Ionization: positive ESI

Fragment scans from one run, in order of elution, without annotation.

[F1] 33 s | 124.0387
**>33%** 124.039
**8-33%** 88.045	97.079	107.044	121.057
**<8%** 95.084	97.062	97.988	109.026

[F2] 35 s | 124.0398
**>33%** 124.040
**<8%** 79.039	94.030	95.049	110.009	112.043	118.034	122.023

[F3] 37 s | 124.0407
**>33%** 124.038
**8-33%** 94.028	112.042	122.025
**<8%** 93.069	97.026	106.029	109.008

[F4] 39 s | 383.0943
**>33%** 252.074	383.098
**8-33%** 111.041	114.090	136.060	166.086	188.056	200.103	234.062	253.070	283.070	297.143	327.151	373.148

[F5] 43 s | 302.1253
**>33%** 186.092	221.060	223.055
**8-33%** 127.058	141.056	151.044	157.080	179.036	182.082	209.034	219.033	224.049	276.154	300.202

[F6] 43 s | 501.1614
**>33%** 501.157
**8-33%** 137.101	167.074	230.050	289.086	290.130	310.053	331.096	369.123	401.070	411.115	433.162	437.076	499.166

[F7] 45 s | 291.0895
**>33%** 157.083
**8-33%** 86.097	139.038	158.087	165.055	202.091	207.046	207.066	212.069	289.125
**<8%** 123.052	140.042	147.047	230.083

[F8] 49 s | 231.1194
**>33%** 231.120
**8-33%** 86.098
**<8%** 81.071	113.060	125.085	126.059	139.049	167.073	168.060	168.080	175.098	177.001	184.122	187.089

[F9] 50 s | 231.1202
**>33%** 231.119
**8-33%** 86.094	87.100	127.031	133.058	135.079	158.957	167.075	213.995
**<8%** 113.023	121.066	123.081	172.038	199.063

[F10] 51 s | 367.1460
**>33%** 183.099	205.096	229.095	349.139	367.147
**8-33%** 146.060	157.072	168.082	188.068	207.061	209.070	271.106	331.126	350.145

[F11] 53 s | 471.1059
**>33%** 471.111
**8-33%** 107.047	109.029	154.044	183.113	233.073	263.067	276.088	285.136	306.189
**<8%** 180.100	288.088	317.087	321.074

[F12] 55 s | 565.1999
**>33%** 188.070	205.098
**8-33%** 118.069	146.061	187.103	207.107	230.122	269.149	273.084	369.104	437.041	443.093	509.118	519.237

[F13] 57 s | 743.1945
**>33%** 383.096
**8-33%** 384.095	385.101
**<8%** 181.057	181.092	201.067	220.033	221.044	277.012	319.154	323.107	340.062	382.757	384.136

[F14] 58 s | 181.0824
**>33%** 181.084
**<8%** 80.050	81.055	99.048	130.021	132.027	134.058	136.079	151.042	152.071	154.086	163.041	163.066	167.084

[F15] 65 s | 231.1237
**>33%** 231.121
**8-33%** 197.062
**<8%** 113.061	123.118	138.091	147.035	150.106	153.082	155.098	159.094	185.994	194.156	209.042	209.067

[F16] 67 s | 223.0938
**>33%** 223.094
**8-33%** 205.087
**<8%** 98.965	117.076	133.062	137.060	137.073	174.044	177.007	177.087	185.039	188.067	205.130	207.133

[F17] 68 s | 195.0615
**>33%** 195.063
**8-33%** 93.074	113.961	116.060	124.076	136.085	138.055	141.054	151.078	157.034	166.989	179.074	183.041	189.044

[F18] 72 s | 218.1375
**>33%** 183.102
**8-33%** 95.083	184.104	201.112	201.144
**<8%** 130.046	132.081	136.057	146.019	165.091	166.097	167.102	173.088	190.034

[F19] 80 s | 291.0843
**>33%** 123.043	139.040	165.055	291.087
**8-33%** 124.046	140.042	147.043	161.058	207.063	256.152
**<8%** 137.026	143.049	148.047	274.164

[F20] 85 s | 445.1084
**>33%** 445.112
**8-33%** 149.118	191.031	204.992	241.114	244.111	245.074	265.143	266.148	291.078	356.171	409.198	426.158	443.156

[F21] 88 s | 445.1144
**>33%** 445.110
**8-33%** 245.078	443.152
**<8%** 109.027	139.034	142.051	167.073	173.058	194.090	202.096	255.059	265.142	309.043	329.954

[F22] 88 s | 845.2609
**>33%** 291.087
**8-33%** 123.040	139.036	223.094	292.088	423.135
**<8%** 151.093	165.055	186.056	207.066	248.975	259.057	338.064	382.167

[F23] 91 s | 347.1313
**>33%** 185.082
**8-33%** 153.053	154.062	164.037	165.051	186.083	253.090	347.129
**<8%** 139.040	148.043	155.037	227.092	231.140	239.041

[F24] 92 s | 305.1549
**>33%** 137.060	305.156
**<8%** 112.073	118.086	122.038	124.053	136.932	138.066	155.073	166.086	170.040	177.089	181.065	273.114

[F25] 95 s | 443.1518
**>33%** 441.134	443.152
**8-33%** 124.069	163.062	185.081	199.114	239.096	241.135	247.124	265.147	267.129	301.096	440.219	441.188

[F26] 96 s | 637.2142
**>33%** 139.039	291.087	292.093
**8-33%** 123.042	165.052	185.081
**<8%** 147.043	161.059	167.074	207.067	273.080	287.015	336.103	619.208

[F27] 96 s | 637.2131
**>33%** 139.038	291.085
**8-33%** 123.043	292.089
**<8%** 124.051	137.062	140.041	141.048	151.038	165.051	185.082	207.063	290.007	293.029

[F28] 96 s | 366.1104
**>33%** 185.080
**8-33%** 121.066	125.062	127.037	139.036	167.037	167.073	171.105	174.081	186.082	211.054	233.070	319.114	321.122

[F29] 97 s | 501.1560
**>33%** 501.161
**8-33%** 137.060	249.069	259.054	297.135	409.121	441.155	499.174
**<8%** 185.090	188.088	235.089	244.056	323.145	339.163

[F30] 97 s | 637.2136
**>33%** 139.039	291.087
**8-33%** 123.043	165.053	292.091
**<8%** 140.044	179.068	185.079	273.083	293.096	369.113	415.138	493.257	494.696

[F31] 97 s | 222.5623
**>33%** 85.028	128.987	139.071	145.023	149.011	160.119	163.053	163.118	169.002	173.032	201.025	205.081	207.158	211.061

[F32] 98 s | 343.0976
**>33%** 181.048	185.079
**8-33%** 93.044	109.032	123.042	125.058	127.040	127.073	130.048	147.044	153.056	165.058	325.089	327.142

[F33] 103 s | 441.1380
**>33%** 441.141
**8-33%** 169.046	185.079	289.072	311.073
**<8%** 139.040	163.025	167.073	219.019	283.151	307.083	309.104	361.153	432.145

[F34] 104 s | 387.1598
**>33%** 387.160
**8-33%** 254.150	375.100	385.105
**<8%** 117.055	154.056	165.054	168.067	168.103	203.057	227.127	249.106	273.111	344.112

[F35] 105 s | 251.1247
**>33%** 251.125
**8-33%** 163.081	168.069	206.078
**<8%** 89.060	109.114	126.056	145.018	145.060	164.090	182.052	189.095	232.157	247.071

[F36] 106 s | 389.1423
**>33%** 387.166	389.142
**8-33%** 107.054	193.086	201.003	229.044	259.119	273.136	280.089	303.088	327.138
**<8%** 168.037	179.145	326.127

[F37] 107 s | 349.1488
**>33%** 185.080
**8-33%** 153.053	154.061	186.085
**<8%** 103.039	125.060	127.038	170.056

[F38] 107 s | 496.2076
**>33%** 185.081
**8-33%** 153.054	154.061	281.100	347.132
**<8%** 170.051	186.076	197.081	251.130	276.095	285.166	317.089	317.151	494.186

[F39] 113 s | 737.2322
**>33%** 498.151	498.652
**8-33%** 185.080	227.090	499.154	517.126
**<8%** 133.048	237.052	259.061	340.090	403.094	499.653	500.151	501.155

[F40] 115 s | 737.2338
**>33%** 498.150	499.151
**8-33%** 153.054	185.082	259.066	351.096	498.651	499.651	501.153	517.126
**<8%** 85.035	154.061	237.101	385.085

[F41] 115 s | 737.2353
**>33%** 498.151
**8-33%** 185.078	259.060	351.105	499.153	517.116
**<8%** 133.049	170.997	313.064	315.044	340.092	403.099	500.150	502.163

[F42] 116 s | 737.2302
**>33%** 498.150	498.651
**8-33%** 185.080	259.065	499.150	501.155	517.121
**<8%** 87.046	227.097	268.067	315.035	406.110	453.129	499.657

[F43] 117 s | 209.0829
**>33%** 179.034	194.058	209.081
**8-33%** 136.050	149.058	151.072	153.089	164.044	166.062	178.061	181.085	193.125	195.061
**<8%** 169.123

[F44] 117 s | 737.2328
**>33%** 498.150
**8-33%** 185.079	499.152	501.156	517.122
**<8%** 115.039	259.067	268.074	340.095	351.100	403.095	406.106	499.654	500.141

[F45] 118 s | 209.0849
**>33%** 178.062	194.057
**8-33%** 99.045	133.030	151.037	151.116	153.089	163.039	164.044	166.063	169.124	179.033	179.064	181.088

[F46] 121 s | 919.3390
**>33%** 441.173
**8-33%** 442.178	501.160
**<8%** 165.088	185.080	257.137	423.140	438.170	439.160	443.181	498.148	502.166

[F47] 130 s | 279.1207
**>33%** 279.120
**<8%** 87.039	89.062	113.060	123.081	155.071	180.068	190.078	243.120	244.091	245.115	262.151	269.034	271.140

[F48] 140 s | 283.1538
**>33%** 283.151
**8-33%** 247.131	265.140	281.132
**<8%** 149.095	153.089	173.058	186.073	189.088	199.107	201.126	204.073	217.120	248.136

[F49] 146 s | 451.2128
**>33%** 451.214
**8-33%** 267.158	393.204	449.188	449.224
**<8%** 87.046	124.087	137.061	156.012	239.076	281.086	317.147	396.227	403.140

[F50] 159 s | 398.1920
**>33%** 266.151
**8-33%** 248.136	267.149
**<8%** 133.085	149.022	150.065	204.114	219.099	221.118	249.148	355.112	379.210	396.211	398.192

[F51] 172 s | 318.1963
**>33%** 89.060	102.068	133.085	167.033	177.112
**8-33%** 80.056	111.074	124.082	146.093	147.044	155.099	165.055	178.116	283.159

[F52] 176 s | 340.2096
**>33%** 89.060	133.085	177.112
**8-33%** 80.052	87.045	102.068	111.078	124.081	134.090	146.093	155.100	181.053	199.128	221.135

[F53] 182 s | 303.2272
**>33%** 170.154	184.168	303.228
**8-33%** 171.159
**<8%** 134.083	160.093	169.976	171.129	183.076	185.172	214.180	242.175	249.185	267.161

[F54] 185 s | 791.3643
**>33%** 107.049	297.147	315.159
**8-33%** 133.064	149.060	177.091	191.106	298.153	316.163	789.444
**<8%** 108.050	134.069	165.090	279.138

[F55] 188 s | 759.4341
**>33%** 759.436
**<8%** 133.086	177.041	357.133	402.151	427.272	433.214	538.274	751.648	753.379	755.487	756.509	757.346	757.406

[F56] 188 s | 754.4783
**>33%** 754.477
**8-33%** 89.060	133.087	367.197	407.194	737.453
**<8%** 163.076	175.098	177.119	211.134	391.239	423.221	427.223	738.465

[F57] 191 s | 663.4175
**>33%** 89.060	133.085	177.114	221.140	663.409
**8-33%** 131.069	151.039	175.094	209.083	322.173	335.181	351.223	367.209	397.246

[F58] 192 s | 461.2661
**>33%** 89.060	133.085	177.113
**8-33%** 102.068	144.077	155.100	166.090	188.104	199.127	210.116	221.138	232.129	461.263
**<8%** 80.055

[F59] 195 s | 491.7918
**>33%** 89.059	133.084	144.076	166.091	210.115	232.132	254.140	483.280
**8-33%** 177.112	188.100	221.142	243.155	483.784	489.253

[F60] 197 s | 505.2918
**>33%** 89.060	133.085	166.089	177.111	188.103	221.140
**8-33%** 90.061	134.090	144.078	199.126	210.113	254.141	265.168	494.306

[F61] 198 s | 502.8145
**>33%** 89.058	133.085	177.108	188.104	221.139
**8-33%** 80.056	101.058	144.076	155.100	199.126	210.118	232.129	243.149	501.264

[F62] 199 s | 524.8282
**>33%** 89.060	133.085	177.114	181.048
**8-33%** 87.043	144.079	166.090	182.050	188.100	210.115	221.138	243.150	265.165	523.281

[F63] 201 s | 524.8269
**>33%** 89.060	133.087	177.113	181.048	188.102	193.086	523.266	523.305
**8-33%** 87.046	155.100	166.091	199.128	221.139	243.153

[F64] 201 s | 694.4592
**>33%** 89.059	133.086	694.459
**8-33%** 137.063	151.035	167.068	235.154	351.218	367.213	381.196	389.203	467.261	677.437	678.428

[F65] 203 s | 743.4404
**>33%** 743.439
**<8%** 131.046	167.062	177.055	177.116	184.073	365.186	377.170	430.170	654.239	740.495	740.943	741.415	741.505

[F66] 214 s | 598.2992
**>33%** 184.073	595.362	598.299
**8-33%** 185.076	596.360
**<8%** 125.000	133.087	145.895	146.092	189.125	283.173	307.168	308.176	319.182

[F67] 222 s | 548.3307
**>33%** 89.059	133.085	144.076	166.091	177.112	199.131	221.121	232.128
**8-33%** 167.109	235.791	276.157	321.169	349.199	545.298

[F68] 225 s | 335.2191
**>33%** 335.216
**8-33%** 277.176	333.173	333.189
**<8%** 109.071	113.011	137.078	149.098	167.100	175.122	211.153	235.113	249.046	259.155

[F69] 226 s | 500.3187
**>33%** 89.059	117.094	133.084	143.120	146.093	177.113	497.284	497.788
**8-33%** 166.092	199.124	206.132	221.135	498.282	498.374

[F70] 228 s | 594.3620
**>33%** 89.061	133.087	155.101	173.097	177.110	184.074	199.123	211.078	221.143	254.147	417.147	591.318	592.294
**8-33%** 181.055

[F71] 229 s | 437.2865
**>33%** 435.268	437.287
**8-33%** 435.234
**<8%** 89.060	133.087	146.095	209.077	277.166	377.184	377.234	417.259	419.280	420.275	427.687

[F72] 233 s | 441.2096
**>33%** 441.210
**8-33%** 245.141	439.238
**<8%** 109.064	125.095	143.106	191.118	203.068	205.128	253.107	267.122	387.249	438.288	439.182

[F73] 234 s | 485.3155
**>33%** 89.060	133.085	177.110
**8-33%** 80.055	87.043	103.079	165.084	190.133	293.173	325.144	467.305	469.241	482.282	483.257

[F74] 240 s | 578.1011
**>33%** 89.062	102.068	124.079	133.087	155.101	177.113	575.315	576.327
**8-33%** 87.042	178.117	199.128	349.203	503.298	521.307

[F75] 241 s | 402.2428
**>33%** 214.120
**8-33%** 229.122	306.678	315.682
**<8%** 211.113	215.124	220.116	232.131	307.181	316.183	387.238

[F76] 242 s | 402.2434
**>33%** 214.120
**8-33%** 220.118	229.123	306.678	315.682
**<8%** 211.112	215.123	307.179	316.184	387.235

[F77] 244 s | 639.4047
**>33%** 89.058	133.087	449.253	636.385	637.384
**8-33%** 87.045	115.074	131.071	146.094	177.111	199.130	309.183	636.897	637.315

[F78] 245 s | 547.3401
**>33%** 89.060	133.085	151.071	153.101	167.104	177.111	190.123	192.140	205.119	210.121	221.142	238.126	359.215	545.275

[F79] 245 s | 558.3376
**>33%** 87.045	89.058	109.074	133.086	143.104	177.110	263.129	365.196	365.229	522.207	523.293	543.303	555.312	555.820

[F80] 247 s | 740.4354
**>33%** 184.074	740.439
**8-33%** 124.999
**<8%** 117.092	185.080	186.076	245.115	393.203	417.226	622.335	659.688	705.410	737.405	738.417

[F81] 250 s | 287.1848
**>33%** 287.183
**8-33%** 119.035	179.103	193.107	201.090	240.127	249.203	252.236	268.107	274.105	276.153
**<8%** 95.090	186.061	247.107

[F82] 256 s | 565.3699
**>33%** 563.355	565.366
**8-33%** 89.059	131.089	133.087	146.095	177.110	221.144	375.208	562.342	563.287
**<8%** 249.170	447.272	448.270

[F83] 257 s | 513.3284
**>33%** 240.232	511.253	513.330
**8-33%** 241.233	510.290
**<8%** 177.098	183.177	217.080	274.102	303.135	323.194	348.216	461.337	493.306

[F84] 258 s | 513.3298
**>33%** 240.232	513.329
**8-33%** 241.236	511.251
**<8%** 85.066	89.061	95.049	143.108	155.111	240.181	274.113	359.328	477.286	511.354

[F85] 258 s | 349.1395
**>33%** 119.086	349.139
**8-33%** 93.073	96.089	137.060	157.090	163.065	214.095	246.122	259.141	276.143	293.090	347.200	347.251

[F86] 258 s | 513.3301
**>33%** 240.233	513.329
**8-33%** 241.236	274.105	511.253
**<8%** 95.090	99.086	119.083	125.097	349.178	359.325	479.290	510.317	511.324

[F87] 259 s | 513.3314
**>33%** 240.232	513.330
**8-33%** 89.060	241.234	274.104	510.329	511.248	511.324
**<8%** 101.057	133.085	195.105	219.108	368.219	461.337

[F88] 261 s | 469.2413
**>33%** 469.240
**8-33%** 99.082	147.081	163.071	163.111	171.105	173.098	189.114	257.073	267.127	435.274	467.227
**<8%** 93.069	189.063

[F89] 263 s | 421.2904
**>33%** 419.240	421.292
**8-33%** 240.231	403.286
**<8%** 195.101	211.092	237.146	241.235	269.146	373.713	381.198	401.217	403.252	405.296

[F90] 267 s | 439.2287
**>33%** 439.231
**8-33%** 436.270	437.241	437.281
**<8%** 139.109	159.085	161.097	167.087	169.095	251.112	267.102	267.127	328.145	423.313

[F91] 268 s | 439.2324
**>33%** 439.231
**8-33%** 436.273	437.274
**<8%** 123.081	125.097	126.093	177.111	188.107	193.116	245.072	279.126	294.115	371.688	411.195
